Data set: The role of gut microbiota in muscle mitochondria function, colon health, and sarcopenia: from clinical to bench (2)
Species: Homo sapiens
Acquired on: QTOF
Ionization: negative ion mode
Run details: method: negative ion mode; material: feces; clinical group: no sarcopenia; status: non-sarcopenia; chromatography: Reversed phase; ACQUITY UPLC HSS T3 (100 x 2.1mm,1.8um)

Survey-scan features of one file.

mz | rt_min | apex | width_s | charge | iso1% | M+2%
138.019 | 9.44 | 3.1e2 | 4 | - | - | -
351.253 | 9.45 | 8.9e2 | 3 | - | - | -
101.002 | 9.51 | 4.5e2 | 14 | - | - | -
421.328 | 9.53 | 9.6e2 | 6 | - | - | -
257.128 | 9.54 | 6.1e2 | 6 | - | - | -
297.150 | 9.54 | 4.1e2 | 6 | - | - | -
339.086 | 9.54 | 2.6e2 | 4 | - | - | -
271.227 | 9.55 | 9.6e2 | 25 | - | - | -
295.158 | 9.55 | 3.5e2 | 5 | - | - | -
422.333 | 9.55 | 3.1e2 | 4 | - | - | -
299.094 | 9.56 | 1.1e3 | 3 | - | - | -
103.977 | 9.56 | 1.0e3 | 23 | - | - | -
362.007 | 9.56 | 6.1e2 | 2 | - | - | -
318.069 | 9.56 | 5.7e2 | 3 | - | - | -
101.925 | 9.56 | 4.0e2 | 84 | - | - | -
138.890 | 9.56 | 2.9e2 | 5 | - | - | -
360.011 | 9.57 | 7.9e2 | 2 | - | - | -
160.936 | 9.57 | 3.9e2 | 14 | - | - | -
205.160 | 9.59 | 9.1e2 | 3 | - | - | -
197.962 | 9.59 | 7.0e2 | 12 | - | - | -
335.144 | 9.59 | 5.8e2 | 7 | - | - | -
82.954 | 9.59 | 2.6e2 | 3 | - | - | -
527.430 | 9.60 | 7.4e2 | 3 | - | - | -
257.211 | 9.60 | 2.9e2 | 3 | - | - | -
471.345 | 9.61 | 3.7e2 | 3 | - | - | -
387.274 | 9.62 | 9.6e2 | 4 | - | - | -
363.229 | 9.62 | 8.8e2 | 3 | - | - | -
463.377 | 9.62 | 4.4e2 | 6 | - | - | -
770.862 | 9.62 | 3.2e2 | 8 | - | - | -
331.188 | 9.63 | 1.1e3 | 3 | - | - | -
59.015 | 9.63 | 9.7e2 | 5 | - | - | -
334.162 | 9.63 | 9.1e2 | 3 | - | - | -
526.373 | 9.63 | 4.5e2 | 7 | - | - | -
385.159 | 9.63 | 3.9e2 | 2 | - | - | -
217.003 | 9.64 | 4.1e2 | 4 | - | - | -
347.279 | 9.64 | 3.1e2 | 2 | - | - | -
213.186 | 9.64 | 8.8e2 | 7 | - | - | -
141.016 | 9.64 | 6.1e2 | 8 | - | - | -
612.893 | 9.64 | 3.1e2 | 17 | - | - | -
295.264 | 9.67 | 3.2e2 | 4 | - | - | -
281.247 | 9.69 | 7.8e2 | 8 | - | - | -
227.201 | 9.69 | 3.6e2 | 5 | - | - | -
535.308 | 9.69 | 1.4e3 | 9 | - | - | -
845.625 | 9.73 | 7.2e2 | 3 | 1 | 78 | -
536.310 | 9.73 | 5.9e2 | 8 | - | - | -
554.308 | 9.73 | 4.0e2 | 4 | - | - | -
342.263 | 9.73 | 3.2e2 | 4 | - | - | -
460.266 | 9.74 | 1.2e3 | 5 | - | - | -
554.277 | 9.74 | 9.8e2 | 5 | - | - | -
473.219 | 9.74 | 8.4e2 | 2 | - | - | -
463.180 | 9.74 | 7.3e2 | 3 | - | - | -
212.910 | 9.74 | 6.0e2 | 66 | - | - | -
405.259 | 9.74 | 5.7e2 | 3 | - | - | -
541.318 | 9.74 | 4.5e2 | 2 | - | - | -
162.914 | 9.74 | 3.6e2 | 3 | - | - | -
442.188 | 9.74 | 3.2e2 | 2 | - | - | -
773.567 | 9.75 | 7.7e2 | 3 | 1 | 48 | -
433.247 | 9.76 | 5.5e2 | 5 | - | - | -
515.206 | 9.76 | 4.4e2 | 5 | - | - | -
345.206 | 9.76 | 4.3e2 | 3 | - | - | -
461.270 | 9.76 | 3.4e2 | 2 | - | - | -
436.313 | 9.77 | 8.3e2 | 6 | - | - | -
457.292 | 9.78 | 3.9e2 | 6 | - | - | -
295.263 | 9.80 | 3.9e2 | 3 | - | - | -
141.016 | 9.80 | 3.5e2 | 4 | - | - | -
361.258 | 9.82 | 7.2e2 | 3 | - | - | -
381.261 | 9.84 | 1.0e3 | 6 | - | - | -
357.216 | 9.84 | 8.4e2 | 5 | - | - | -
462.097 | 9.84 | 4.2e2 | 3 | - | - | -
114.990 | 9.84 | 2.7e2 | 5 | - | - | -
399.183 | 9.84 | 1.2e3 | 3 | - | - | -
138.890 | 9.84 | 5.4e2 | 7 | - | - | -
460.099 | 9.84 | 3.8e2 | 3 | - | - | -
983.990 | 9.84 | 3.3e2 | 28 | - | - | -
621.505 | 9.85 | 1.1e3 | 4 | 1 | 44 | -
599.522 | 9.85 | 3.1e2 | 2 | - | - | -
160.936 | 9.85 | 3.1e2 | 8 | - | - | -
435.232 | 9.87 | 4.5e2 | 5 | - | - | -
236.816 | 9.87 | 4.3e2 | 10 | - | - | -
359.215 | 9.87 | 3.5e2 | 3 | - | - | -
119.947 | 9.87 | 3.4e2 | 4 | - | - | -
363.230 | 9.92 | 1.0e3 | 4 | - | - | -
696.554 | 9.93 | 7.5e2 | 2 | - | - | -
409.250 | 9.93 | 5.3e2 | 3 | - | - | -
365.227 | 9.93 | 3.7e2 | 2 | - | - | -
433.294 | 9.93 | 3.4e2 | 2 | - | - | -
249.962 | 9.97 | 3.9e2 | 10 | - | - | -
101.002 | 9.98 | 4.1e2 | 7 | - | - | -
375.288 | 9.98 | 2.9e2 | 8 | - | - | -
201.906 | 9.99 | 6.9e2 | 37 | - | - | -
227.201 | 9.99 | 6.3e2 | 16 | - | - | -
213.186 | 9.99 | 1.1e3 | 4 | - | - | -
141.017 | 9.99 | 4.3e2 | 17 | - | - | -
236.816 | 9.99 | 3.3e2 | 4 | - | - | -
337.214 | 10.00 | 9.2e2 | 3 | - | - | -
199.850 | 10.00 | 4.4e2 | 28 | - | - | -
311.167 | 10.00 | 3.9e2 | 8 | - | - | -
612.893 | 10.01 | 4.0e2 | 13 | - | - | -
275.201 | 10.02 | 1.2e3 | 3 | - | - | -
114.989 | 10.02 | 4.3e2 | 4 | - | - | -
256.845 | 10.05 | 4.0e2 | 32 | - | - | -
349.250 | 10.06 | 1.1e3 | 4 | - | - | -
265.147 | 10.06 | 8.5e2 | 7 | - | - | -
541.318 | 10.06 | 5.0e2 | 13 | - | - | -
351.248 | 10.07 | 4.2e2 | 3 | - | - | -
155.865 | 10.08 | 7.4e2 | 11 | - | - | -
333.219 | 10.08 | 6.9e2 | 3 | - | - | -
395.278 | 10.09 | 1.0e3 | 4 | - | - | -
153.868 | 10.10 | 1.2e3 | 7 | - | - | -
382.219 | 10.10 | 3.9e2 | 2 | - | - | -
311.167 | 10.10 | 3.4e2 | 6 | - | - | -
335.258 | 10.11 | 1.2e3 | 5 | - | - | -
255.790 | 10.11 | 6.1e2 | 11 | - | - | -
114.990 | 10.11 | 2.9e2 | 5 | - | - | -
253.794 | 10.12 | 7.9e2 | 8 | - | - | -
213.186 | 10.12 | 7.7e2 | 4 | - | - | -
174.966 | 10.13 | 3.6e2 | 5 | - | - | -
371.279 | 10.14 | 3.7e2 | 2 | - | - | -
271.227 | 10.16 | 6.5e2 | 4 | - | - | -
249.962 | 10.18 | 3.1e2 | 6 | - | - | -
557.291 | 10.19 | 7.2e2 | 3 | - | - | -
160.937 | 10.21 | 2.7e2 | 4 | - | - | -
138.890 | 10.22 | 3.4e2 | 8 | - | - | -
251.201 | 10.23 | 5.9e2 | 3 | - | - | -
540.352 | 10.23 | 3.5e2 | 3 | - | - | -
612.893 | 10.30 | 3.6e2 | 12 | - | - | -
541.319 | 10.32 | 3.0e2 | 11 | - | - | -
255.791 | 10.38 | 4.6e2 | 10 | - | - | -
253.794 | 10.38 | 6.2e2 | 7 | - | - | -
249.962 | 10.38 | 3.5e2 | 3 | - | - | -
174.967 | 10.38 | 3.4e2 | 13 | - | - | -
389.245 | 10.39 | 1.4e3 | 3 | 1 | 27 | 37
334.251 | 10.39 | 1.4e3 | 3 | - | - | -
413.290 | 10.39 | 1.3e3 | 3 | - | - | -
358.294 | 10.39 | 7.3e2 | 4 | - | - | -
336.249 | 10.39 | 4.5e2 | 2 | - | - | -
301.217 | 10.40 | 1.3e3 | 3 | 1 | 32 | -
248.901 | 10.40 | 3.3e2 | 4 | - | - | -
983.989 | 10.41 | 3.3e2 | 13 | - | - | -
162.839 | 10.43 | 3.2e2 | 8 | - | - | -
59.015 | 10.44 | 1.3e3 | 7 | - | - | -
156.944 | 10.44 | 3.1e2 | 5 | - | - | -
277.252 | 10.45 | 4.6e2 | 4 | - | - | -
437.198 | 10.46 | 8.0e2 | 4 | - | - | -
615.496 | 10.48 | 5.7e2 | 2 | - | - | -
313.193 | 10.50 | 3.1e2 | 2 | - | - | -
114.990 | 10.53 | 2.8e2 | 6 | - | - | -
413.289 | 10.55 | 9.6e2 | 3 | - | - | -
59.014 | 10.55 | 3.7e2 | 2 | - | - | -
285.242 | 10.56 | 3.6e2 | 2 | - | - | -
347.235 | 10.58 | 3.8e2 | 2 | - | - | -
160.938 | 10.59 | 3.5e2 | 11 | - | - | -
210.999 | 10.60 | 2.5e2 | 6 | - | - | -
159.919 | 10.61 | 2.8e2 | 6 | - | - | -
770.861 | 10.62 | 4.6e2 | 147 | - | - | -
255.790 | 10.62 | 3.8e2 | 3 | - | - | -
162.839 | 10.63 | 2.3e2 | 7 | - | - | -
135.870 | 10.64 | 4.0e2 | 6 | - | - | -
768.861 | 10.65 | 4.3e2 | 279 | - | - | -
360.266 | 10.66 | 1.5e3 | 3 | 1 | 19 | 32
387.285 | 10.66 | 1.0e3 | 3 | - | - | -
160.841 | 10.66 | 2.6e2 | 3 | - | - | -
654.306 | 10.71 | 2.5e2 | 4 | - | - | -
786.839 | 10.72 | 3.1e2 | 7 | - | - | -
599.365 | 10.74 | 6.2e2 | 17 | - | - | -
197.962 | 10.75 | 3.0e2 | 3 | - | - | -
235.820 | 10.75 | 3.0e2 | 7 | - | - | -
174.967 | 10.75 | 2.9e2 | 7 | - | - | -
204.970 | 10.78 | 6.2e2 | 89 | - | - | -
483.241 | 10.81 | 5.6e2 | 4 | - | - | -
114.990 | 10.81 | 3.8e2 | 16 | - | - | -
253.216 | 10.82 | 8.7e2 | 4 | - | - | -
249.962 | 10.83 | 4.0e2 | 16 | - | - | -
351.266 | 10.84 | 9.1e2 | 3 | - | - | -
413.245 | 10.84 | 6.9e2 | 5 | - | - | -
650.865 | 10.84 | 5.3e2 | 187 | - | - | -
84.939 | 10.84 | 2.8e2 | 6 | - | - | -
365.245 | 10.86 | 5.0e2 | 3 | - | - | -
311.168 | 10.91 | 9.2e2 | 14 | - | - | -
253.793 | 10.91 | 6.5e2 | 6 | - | - | -
255.791 | 10.91 | 4.7e2 | 4 | - | - | -
241.217 | 10.95 | 7.3e2 | 4 | - | - | -
114.990 | 10.97 | 3.6e2 | 11 | - | - | -
983.989 | 10.97 | 3.6e2 | 33 | - | - | -
235.820 | 10.98 | 4.1e2 | 6 | - | - | -
174.967 | 10.99 | 4.7e2 | 19 | - | - | -
211.000 | 10.99 | 2.4e2 | 5 | - | - | -
236.816 | 11.02 | 6.1e2 | 33 | - | - | -
159.918 | 11.02 | 4.9e2 | 18 | - | - | -
329.247 | 11.02 | 4.8e2 | 3 | - | - | -
280.235 | 11.02 | 4.0e2 | 7 | - | - | -
162.913 | 11.03 | 7.2e2 | 36 | - | - | -
180.842 | 11.03 | 5.5e2 | 3 | - | - | -
178.844 | 11.03 | 5.2e2 | 4 | - | - | -
156.944 | 11.04 | 1.5e3 | 4 | - | - | -
529.118 | 11.04 | 1.5e3 | 2 | - | - | -
365.246 | 11.04 | 1.4e3 | 3 | - | - | -
258.863 | 11.04 | 8.9e2 | 4 | - | - | -
97.931 | 11.04 | 7.9e2 | 5 | - | - | -
199.850 | 11.04 | 6.1e2 | 12 | - | - | -
86.955 | 11.04 | 4.6e2 | 2 | - | - | -
391.260 | 11.05 | 1.4e3 | 3 | - | - | -
455.209 | 11.05 | 1.0e3 | 2 | - | - | -
84.939 | 11.05 | 8.2e2 | 4 | - | - | -
393.258 | 11.05 | 6.0e2 | 2 | - | - | -
555.134 | 11.05 | 5.6e2 | 2 | - | - | -
82.954 | 11.05 | 4.6e2 | 2 | - | - | -
367.242 | 11.05 | 4.2e2 | 2 | - | - | -
441.136 | 11.06 | 1.5e3 | 3 | - | - | -
481.224 | 11.06 | 6.3e2 | 2 | - | - | -
417.276 | 11.07 | 5.2e2 | 3 | - | - | -
83.931 | 11.07 | 3.7e2 | 3 | - | - | -
235.820 | 11.10 | 4.3e2 | 12 | - | - | -
211.000 | 11.10 | 3.4e2 | 9 | - | - | -
155.865 | 11.10 | 3.2e2 | 7 | - | - | -
113.926 | 11.13 | 4.5e2 | 37 | - | - | -
110.984 | 11.15 | 1.0e3 | 145 | - | - | -
415.260 | 11.16 | 6.4e2 | 5 | - | - | -
243.899 | 11.16 | 3.0e2 | 3 | - | - | -
83.931 | 11.17 | 3.2e2 | 3 | - | - | -
786.839 | 11.19 | 2.7e2 | 4 | - | - | -
391.260 | 11.21 | 8.9e2 | 3 | - | - | -
481.297 | 11.21 | 6.1e2 | 3 | - | - | -
174.967 | 11.22 | 3.4e2 | 6 | - | - | -
197.808 | 11.22 | 3.1e2 | 7 | - | - | -
628.871 | 11.26 | 2.9e2 | 3 | - | - | -
983.989 | 11.27 | 3.3e2 | 22 | - | - | -
305.248 | 11.28 | 5.2e2 | 3 | - | - | -
153.868 | 11.29 | 6.4e2 | 6 | - | - | -
155.865 | 11.29 | 5.2e2 | 5 | - | - | -
255.791 | 11.30 | 2.9e2 | 3 | - | - | -
253.793 | 11.31 | 4.0e2 | 5 | - | - | -
114.990 | 11.34 | 3.5e2 | 16 | - | - | -
514.891 | 11.36 | 1.1e3 | 180 | - | - | -
325.183 | 11.37 | 1.0e3 | 20 | - | - | -
146.966 | 11.41 | 3.8e2 | 27 | - | - | -
197.807 | 11.45 | 4.7e2 | 12 | - | - | -
195.811 | 11.46 | 4.5e2 | 13 | - | - | -
339.199 | 11.48 | 4.2e2 | 24 | - | - | -
114.990 | 11.50 | 3.5e2 | 7 | - | - | -
786.838 | 11.51 | 2.8e2 | 5 | - | - | -
983.988 | 11.53 | 3.0e2 | 9 | - | - | -
258.864 | 11.55 | 4.4e2 | 11 | - | - | -
155.865 | 11.55 | 3.4e2 | 17 | - | - | -
520.908 | 11.56 | 9.8e2 | 138 | - | - | -
343.226 | 11.56 | 5.0e2 | 4 | - | - | -
255.232 | 11.56 | 1.6e3 | 5 | - | - | -
138.890 | 11.56 | 3.3e2 | 3 | - | - | -
628.871 | 11.58 | 3.1e2 | 8 | - | - | -
84.939 | 11.58 | 3.0e2 | 4 | - | - | -
60.988 | 11.64 | 6.1e2 | 49 | - | - | -
114.990 | 11.66 | 3.3e2 | 4 | - | - | -
162.914 | 11.68 | 3.6e2 | 6 | - | - | -
500.912 | 11.69 | 4.5e2 | 153 | - | - | -
100.927 | 11.70 | 1.0e3 | 5 | - | - | -
299.906 | 11.70 | 3.0e2 | 6 | - | - | -
199.850 | 11.70 | 3.4e2 | 4 | - | - | -
190.944 | 11.70 | 2.7e2 | 6 | - | - | -
216.853 | 11.71 | 7.9e2 | 3 | - | - | -
340.866 | 11.71 | 6.2e2 | 3 | - | - | -
258.864 | 11.71 | 4.6e2 | 10 | - | - | -
243.916 | 11.71 | 3.9e2 | 3 | - | - | -
284.931 | 11.72 | 6.4e2 | 95 | - | - | -
97.931 | 11.72 | 4.9e2 | 7 | - | - | -
84.939 | 11.73 | 5.3e2 | 8 | - | - | -
138.890 | 11.73 | 3.1e2 | 6 | - | - | -
114.989 | 11.75 | 3.6e2 | 4 | - | - | -
529.866 | 11.76 | 6.0e2 | 142 | - | - | -
268.953 | 11.77 | 9.8e2 | 174 | - | - | -
634.888 | 11.78 | 5.9e2 | 135 | - | - | -
628.869 | 11.78 | 2.7e2 | 4 | - | - | -
469.910 | 11.79 | 3.0e2 | 15 | - | - | -
364.938 | 11.82 | 7.0e2 | 137 | - | - | -
299.906 | 11.83 | 2.6e2 | 5 | - | - | -
393.276 | 11.85 | 5.6e2 | 4 | - | - | -
363.941 | 11.89 | 8.6e2 | 162 | - | - | -
1036.991 | 11.89 | 7.2e2 | 226 | - | - | -
499.915 | 11.89 | 6.2e2 | 118 | - | - | -
174.967 | 11.90 | 3.7e2 | 50 | - | - | -
311.168 | 11.90 | 2.4e2 | 3 | - | - | -
249.963 | 11.96 | 4.4e2 | 74 | - | - | -
786.838 | 11.96 | 3.0e2 | 4 | - | - | -
393.892 | 11.98 | 1.4e3 | 166 | - | - | -
226.977 | 11.98 | 9.6e2 | 81 | - | - | -
114.989 | 12.03 | 4.1e2 | 16 | - | - | -
103.977 | 12.07 | 1.2e3 | 3 | - | - | -
197.962 | 12.07 | 1.0e3 | 3 | - | - | -
485.280 | 12.07 | 1.0e3 | 3 | - | - | -
156.944 | 12.07 | 9.0e2 | 4 | - | - | -
119.947 | 12.07 | 7.1e2 | 2 | - | - | -
243.916 | 12.07 | 5.6e2 | 2 | - | - | -
84.939 | 12.07 | 5.1e2 | 2 | - | - | -
79.958 | 12.07 | 3.9e2 | 6 | - | - | -
311.167 | 12.07 | 3.6e2 | 4 | - | - | -
325.183 | 12.07 | 2.8e2 | 2 | - | - | -
97.931 | 12.08 | 5.7e2 | 3 | - | - | -
118.969 | 12.09 | 4.9e2 | 2 | - | - | -
211.000 | 12.09 | 3.4e2 | 4 | - | - | -
101.002 | 12.10 | 1.5e3 | 3 | - | - | -
239.063 | 12.10 | 4.5e2 | 2 | - | - | -
276.991 | 12.10 | 4.5e2 | 2 | - | - | -
363.250 | 12.10 | 1.6e3 | 3 | 1 | 24 | -
320.996 | 12.10 | 1.4e3 | 2 | - | - | -
493.291 | 12.10 | 6.6e2 | 4 | - | - | -
445.253 | 12.10 | 5.8e2 | 2 | - | - | -
138.019 | 12.10 | 5.6e2 | 2 | - | - | -
467.275 | 12.10 | 3.5e2 | 3 | - | - | -
509.287 | 12.10 | 3.4e2 | 4 | - | - | -
255.232 | 12.11 | 4.8e2 | 19 | - | - | -
279.233 | 12.11 | 4.4e2 | 16 | - | - | -
381.007 | 12.12 | 1.2e3 | 2 | - | - | -
365.030 | 12.12 | 9.6e2 | 2 | - | - | -
283.262 | 12.12 | 3.1e2 | 6 | - | - | -
441.017 | 12.14 | 1.6e3 | 2 | - | - | -
157.035 | 12.14 | 1.1e3 | 3 | - | - | -
201.957 | 12.14 | 7.0e2 | 3 | - | - | -
538.995 | 12.14 | 5.5e2 | 5 | - | - | -
501.024 | 12.15 | 1.5e3 | 2 | 1 | 36 | -
599.005 | 12.15 | 9.0e2 | 3 | - | - | -
346.012 | 12.15 | 8.8e2 | 2 | - | - | -
397.007 | 12.15 | 8.0e2 | 2 | - | - | -
674.991 | 12.15 | 1.2e3 | 2 | - | - | -
756.993 | 12.15 | 5.8e2 | 2 | - | - | -
412.985 | 12.15 | 3.9e2 | 2 | - | - | -
354.938 | 12.15 | 2.7e2 | 3 | - | - | -
536.972 | 12.16 | 1.2e3 | 3 | - | - | -
174.993 | 12.16 | 7.7e2 | 8 | - | - | -
694.960 | 12.16 | 6.0e2 | 3 | - | - | -
129.024 | 12.16 | 4.8e2 | 8 | - | - | -
618.975 | 12.16 | 4.0e2 | 3 | - | - | -
774.968 | 12.16 | 3.3e2 | 2 | - | - | -
336.970 | 12.16 | 2.9e2 | 2 | - | - | -
772.970 | 12.17 | 1.3e3 | 3 | - | - | -
708.941 | 12.17 | 1.3e3 | 3 | - | - | -
848.957 | 12.17 | 1.1e3 | 2 | - | - | -
156.982 | 12.17 | 9.0e2 | 8 | - | - | -
790.943 | 12.17 | 7.4e2 | 4 | - | - | -
554.945 | 12.17 | 6.9e2 | 3 | - | - | -
710.937 | 12.17 | 6.3e2 | 2 | - | - | -
866.927 | 12.17 | 5.3e2 | 2 | - | - | -
634.951 | 12.17 | 4.9e2 | 3 | - | - | -
396.957 | 12.17 | 4.8e2 | 4 | - | - | -
217.960 | 12.17 | 4.6e2 | 6 | - | - | -
982.900 | 12.17 | 4.5e2 | 2 | - | - | -
652.924 | 12.17 | 3.6e2 | 3 | - | - | -
202.987 | 12.17 | 3.0e2 | 5 | - | - | -
632.954 | 12.18 | 8.6e2 | 5 | - | - | -
414.928 | 12.18 | 8.2e2 | 4 | - | - | -
334.974 | 12.18 | 6.6e2 | 8 | - | - | -
568.925 | 12.18 | 6.5e2 | 3 | - | - | -
570.920 | 12.18 | 5.5e2 | 3 | - | - | -
352.942 | 12.18 | 5.4e2 | 8 | - | - | -
177.958 | 12.18 | 4.9e2 | 4 | - | - | -
588.892 | 12.18 | 4.3e2 | 2 | - | - | -
650.932 | 12.18 | 4.0e2 | 5 | - | - | -
476.961 | 12.18 | 3.6e2 | 4 | - | - | -
586.897 | 12.18 | 3.6e2 | 2 | - | - | -
730.906 | 12.18 | 2.6e2 | 2 | - | - | -
474.967 | 12.19 | 8.8e2 | 7 | - | - | -
238.969 | 12.19 | 6.9e2 | 7 | - | - | -
370.918 | 12.19 | 6.4e2 | 6 | - | - | -
131.973 | 12.19 | 5.9e2 | 6 | - | - | -
388.888 | 12.19 | 5.8e2 | 6 | - | - | -
350.947 | 12.19 | 5.6e2 | 11 | - | - | -
415.907 | 12.19 | 4.7e2 | 6 | - | - | -
428.961 | 12.19 | 4.3e2 | 6 | - | - | -
190.985 | 12.19 | 4.3e2 | 2 | - | - | -
792.941 | 12.19 | 3.6e2 | 3 | - | - | -
237.950 | 12.20 | 1.3e3 | 7 | - | - | -
175.962 | 12.20 | 8.8e2 | 7 | - | - | -
413.912 | 12.20 | 7.1e2 | 6 | - | - | -
386.891 | 12.20 | 6.7e2 | 7 | - | - | -
300.008 | 12.20 | 3.9e2 | 7 | - | - | -
346.878 | 12.20 | 3.4e2 | 4 | - | - | -
210.930 | 12.20 | 1.3e3 | 10 | - | - | -
212.927 | 12.20 | 1.2e3 | 8 | - | - | -
368.923 | 12.20 | 9.5e2 | 6 | - | - | -
377.966 | 12.20 | 7.6e2 | 10 | - | - | -
316.978 | 12.20 | 4.2e2 | 9 | - | - | -
176.985 | 12.22 | 7.5e2 | 12 | - | - | -
231.978 | 12.22 | 4.7e2 | 7 | - | - | -
190.980 | 12.22 | 4.1e2 | 4 | - | - | -
239.945 | 12.23 | 4.3e2 | 5 | - | - | -
221.025 | 12.23 | 3.0e2 | 3 | - | - | -
379.961 | 12.24 | 9.0e2 | 9 | - | - | -
352.917 | 12.24 | 7.9e2 | 11 | - | - | -
372.885 | 12.24 | 5.9e2 | 10 | - | - | -
263.035 | 12.24 | 3.4e2 | 5 | - | - | -
270.974 | 12.24 | 8.4e2 | 13 | - | - | -
101.002 | 12.24 | 3.9e2 | 8 | - | - | -
346.010 | 12.24 | 3.6e2 | 5 | - | - | -
151.061 | 12.24 | 3.5e2 | 12 | - | - | -
151.917 | 12.24 | 3.0e2 | 4 | - | - | -
204.000 | 12.25 | 7.6e2 | 10 | - | - | -
296.898 | 12.25 | 2.9e2 | 3 | - | - | -
274.917 | 12.26 | 7.7e2 | 14 | - | - | -
361.988 | 12.26 | 6.6e2 | 10 | - | - | -
214.896 | 12.26 | 5.3e2 | 12 | - | - | -
129.871 | 12.26 | 4.4e2 | 9 | - | - | -
381.958 | 12.26 | 4.3e2 | 8 | - | - | -
